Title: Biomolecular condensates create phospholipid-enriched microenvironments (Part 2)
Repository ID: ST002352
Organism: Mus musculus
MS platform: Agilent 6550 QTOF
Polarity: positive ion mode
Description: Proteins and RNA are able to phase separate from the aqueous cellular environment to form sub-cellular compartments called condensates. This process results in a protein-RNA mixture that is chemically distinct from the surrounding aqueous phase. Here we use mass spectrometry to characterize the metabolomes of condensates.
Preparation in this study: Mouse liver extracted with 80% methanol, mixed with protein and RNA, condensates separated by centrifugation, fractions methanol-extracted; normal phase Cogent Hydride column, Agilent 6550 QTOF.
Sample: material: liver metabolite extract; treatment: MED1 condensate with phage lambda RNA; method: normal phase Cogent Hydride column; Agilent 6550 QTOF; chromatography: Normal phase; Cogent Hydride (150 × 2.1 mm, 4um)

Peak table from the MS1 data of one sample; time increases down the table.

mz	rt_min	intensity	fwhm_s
689.2	0.89	1.7e4	9
155.1	0.89	1.7e4	12
703.2	0.89	1.2e4	5
365.3	0.89	1.1e4	21
135.1	0.89	1.1e4	12
364.3	0.89	9.9e3	8
387.3	0.89	9.8e3	22
395.3	0.91	2.1e4	27
399.3	0.91	2.1e4	24
632.2	0.91	1.9e4	8
323.3	0.91	1.6e4	31
356.3	0.91	1.6e4	44
151.1	0.91	1.4e4	24
331.2	0.91	1.2e4	26
412.3	0.91	1.1e4	48
303.2	0.91	1.1e4	41
143.1	0.91	1.0e4	40
486.4	0.91	8.1e3	5
381.3	0.93	3.4e4	43
413.4	0.93	2.0e4	10
458.4	0.93	1.4e4	43
221.2	0.93	1.3e4	7
695.4	0.93	1.2e4	8
345.3	0.93	1.1e4	23
479.5	0.93	1.0e4	26
418.2	0.93	9.8e3	39
425.4	0.94	2.2e4	42
265.1	0.94	2.1e4	32
372.2	0.94	1.7e4	42
380.3	0.94	1.5e4	35
253.1	0.94	1.4e4	42
441.4	0.94	1.4e4	33
209.1	0.94	1.3e4	44
249.2	0.94	9.9e3	25
383.3	0.96	3.1e4	43
353.3	0.96	3.1e4	15
97.1	0.96	3.0e4	42
109.1	0.96	2.8e4	43
416.3	0.96	2.8e4	24
315.2	0.96	2.7e4	42
281.2	0.96	2.4e4	39
398.4	0.96	2.4e4	43
411.3	0.96	2.1e4	43
439.4	0.96	2.1e4	42
241.1	0.96	1.9e4	42
428.4	0.96	1.9e4	17
409.4	0.96	1.9e4	43
426.4	0.96	1.8e4	32
256.2	0.96	1.8e4	32
312.3	0.96	1.8e4	42
151.1	0.96	1.6e4	21
442.4	0.96	1.6e4	43
237.1	0.96	1.6e4	43
390.3	0.96	1.4e4	41
115.1	0.96	1.4e4	40
223.1	0.96	1.3e4	44
349.2	0.96	1.2e4	11
455.4	0.96	1.2e4	43
404.3	0.96	1.2e4	41
323.2	0.96	1.2e4	32
157.1	0.96	1.1e4	22
292.2	0.96	1.1e4	24
470.4	0.96	1.1e4	31
101.1	0.96	1.0e4	38
375.3	0.96	9.8e3	24
352.2	0.96	8.6e3	13
551.5	0.96	8.3e3	7
197.1	0.97	3.4e4	41
259.2	0.97	3.3e4	42
183.1	0.97	3.2e4	42
230.2	0.97	3.1e4	42
385.3	0.97	2.9e4	38
468.4	0.97	2.9e4	9
281.2	0.97	2.6e4	30
213.1	0.97	2.4e4	42
153.1	0.97	2.2e4	28
256.2	0.97	2.2e4	25
279.2	0.97	2.1e4	34
139.1	0.97	2.1e4	37
427.4	0.97	1.9e4	7
467.4	0.97	1.7e4	22
258.2	0.97	1.7e4	41
362.3	0.97	1.7e4	25
302.2	0.97	1.6e4	43
326.3	0.97	1.6e4	43
165.1	0.97	1.5e4	41
335.3	0.97	1.4e4	13
423.4	0.97	1.4e4	43
274.2	0.97	1.4e4	41
481.5	0.97	1.4e4	16
468.4	0.97	1.3e4	43
495.5	0.97	1.3e4	40
221.1	0.97	1.2e4	18
509.5	0.97	1.1e4	43
451.4	0.97	1.1e4	33
510.5	0.97	1.1e4	10
469.4	0.97	1.1e4	29
247.2	0.97	1.0e4	22
272.2	0.97	1.0e4	42
553.3	0.97	9.9e3	5
226.2	0.97	9.7e3	18
93.1	0.97	9.3e3	31
261.2	0.97	9.0e3	15
368.4	0.97	8.9e3	15
396.4	0.97	8.6e3	12
210.2	0.97	8.2e3	16
512.4	0.99	2.8e4	7
137.1	0.99	2.6e4	24
227.1	0.99	2.5e4	42
399.3	0.99	2.5e4	12
179.1	0.99	2.3e4	42
526.4	0.99	2.2e4	50
265.2	0.99	2.2e4	16
582.3	0.99	2.1e4	5
540.4	0.99	2.0e4	8
413.4	0.99	2.0e4	4
311.2	0.99	1.9e4	42
228.2	0.99	1.8e4	29
354.2	0.99	1.7e4	42
139.1	0.99	1.7e4	31
119.1	0.99	1.7e4	43
275.2	0.99	1.5e4	44
323.3	0.99	1.5e4	36
230.1	0.99	1.4e4	43
195.1	0.99	1.3e4	41
372.3	0.99	1.3e4	7
277.2	0.99	1.3e4	39
372.3	0.99	1.2e4	44
365.3	0.99	1.2e4	17
179.1	0.99	1.2e4	40
373.3	0.99	1.1e4	36
483.4	0.99	1.0e4	37
347.3	0.99	9.9e3	25
523.5	0.99	9.6e3	34
113.1	0.99	9.0e3	26
382.4	0.99	8.9e3	16
295.2	1.01	2.7e4	28
351.2	1.01	2.7e4	43
377.2	1.01	2.6e4	5
197.2	1.01	2.6e4	42
903.4	1.01	2.4e4	10
556.4	1.01	2.4e4	6
193.1	1.01	2.2e4	41
518.3	1.01	2.1e4	5
570.5	1.01	1.8e4	49
361.3	1.01	1.8e4	27
412.4	1.01	1.8e4	43
584.5	1.01	1.6e4	5
600.5	1.01	1.6e4	6
290.2	1.01	1.5e4	40
614.5	1.01	1.5e4	46
376.3	1.01	1.4e4	34
354.3	1.01	1.3e4	41
239.1	1.01	1.3e4	44
365.3	1.01	1.2e4	22
347.3	1.01	1.2e4	18
379.3	1.01	1.1e4	22
161.1	1.01	8.5e3	7
214.2	1.02	1.4e4	35
330.2	1.02	1.2e4	41
417.3	1.02	9.1e3	15
311.2	1.04	1.5e4	42
208.1	1.04	1.0e4	43
304.2	1.06	2.4e4	37
186.1	1.06	1.2e4	41
901.2	1.07	2.2e4	13
610.1	1.07	1.4e4	11
166.1	1.07	1.4e4	45
639.1	1.07	1.2e4	6
954.1	1.07	1.2e4	5
114.1	1.07	1.0e4	11
352.2	1.07	8.3e3	8
348.2	1.09	1.5e4	15
650.1	1.09	1.2e4	17
110.1	1.09	1.1e4	10
662.1	1.09	1.1e4	12
460.3	1.09	1.1e4	20
238.1	1.09	8.7e3	9
201.2	1.11	1.1e4	21
155.1	1.11	1.1e4	41
496.5	1.11	1.0e4	15
211.2	1.11	9.0e3	9
531.3	1.12	2.4e4	8
430.4	1.12	2.2e4	43
428.4	1.12	2.0e4	17
242.2	1.12	1.9e4	43
482.4	1.12	1.8e4	34
385.3	1.14	2.8e4	8
414.4	1.14	2.8e4	43
229.2	1.14	2.6e4	43
397.3	1.14	2.6e4	43
265.2	1.14	2.2e4	8
284.3	1.14	2.0e4	43
357.3	1.14	1.9e4	43
244.2	1.14	1.7e4	42
386.3	1.14	1.5e4	43
884.5	1.14	1.4e4	4
290.2	1.14	1.3e4	40
375.3	1.14	1.2e4	16
510.5	1.14	1.1e4	27
